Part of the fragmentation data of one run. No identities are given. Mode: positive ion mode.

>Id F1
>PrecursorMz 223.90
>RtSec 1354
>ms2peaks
205.029/100
206.042/91
182.836/51
165.018/38
177.000/32
181.982/23
181.127/21
195.138/20
178.100/18
163.137/12

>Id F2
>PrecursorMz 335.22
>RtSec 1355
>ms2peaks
317.137/100
289.091/13
299.173/12
307.020/12
195.173/9
271.079/8
275.077/7
318.169/7
184.862/6
291.244/5

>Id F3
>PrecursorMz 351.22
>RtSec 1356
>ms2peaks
333.054/100
315.081/23
305.189/22
334.319/11
306.903/10
319.075/9
333.684/7
323.212/7
309.185/7
292.928/7

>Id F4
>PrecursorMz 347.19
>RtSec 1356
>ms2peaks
329.126/100
330.030/16
301.061/16
311.165/15
303.023/9
287.203/8
273.210/5
315.191/5
285.301/5
328.157/5

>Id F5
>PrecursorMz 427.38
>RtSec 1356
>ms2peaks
409.141/100
410.158/23
391.111/18
268.969/11
383.151/10
380.946/8
400.347/8
404.758/6
394.867/6
339.180/6

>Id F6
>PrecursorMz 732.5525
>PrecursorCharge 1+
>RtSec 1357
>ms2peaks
714.425/100
713.678/44
715.159/28
561.266/27
703.501/20
586.908/20
688.175/19
413.200/18
476.268/17
676.545/15

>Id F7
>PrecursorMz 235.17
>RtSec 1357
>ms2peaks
217.051/100
179.050/73
207.001/22
189.098/20
217.974/18
192.993/17
175.099/15
191.080/15
161.005/8
147.059/7

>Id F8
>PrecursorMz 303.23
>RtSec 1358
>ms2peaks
285.146/100
257.177/18
286.194/15
267.115/10
229.063/7
258.147/7
239.112/7
275.258/6
261.077/6
259.088/6

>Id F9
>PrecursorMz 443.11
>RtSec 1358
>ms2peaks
425.187/100
424.198/33
407.274/19
399.202/18
297.187/15
383.127/14
396.783/13
380.095/10
426.088/8
315.220/8

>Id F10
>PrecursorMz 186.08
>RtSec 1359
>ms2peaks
167.957/100
144.031/33
125.958/30
126.985/14
137.945/11
142.016/7
130.019/6
168.858/5
158.126/5
140.080/4

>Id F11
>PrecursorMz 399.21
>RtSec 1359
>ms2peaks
381.124/100
339.080/30
321.284/16
367.260/15
311.233/15
355.182/14
363.006/12
382.289/12
354.127/11
312.070/8

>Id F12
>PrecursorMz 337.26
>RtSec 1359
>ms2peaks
319.076/100
291.236/11
320.140/10
301.180/10
277.230/7
293.194/6
279.351/5
295.141/4
273.164/4
265.246/4

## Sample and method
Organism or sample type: Spheciospongia vesparium
Acquired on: 7T LTQ FT Ultra, Thermo Fisher Scientific
This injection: material: seawater dissolved organic matter extract; setting: near-shore hard bottom reef; method: reverse phase LC, positive ESI, FT-ICR; treatment: inhalant reef water
Study: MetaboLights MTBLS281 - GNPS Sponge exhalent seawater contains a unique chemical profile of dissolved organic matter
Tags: Coral reef sea water
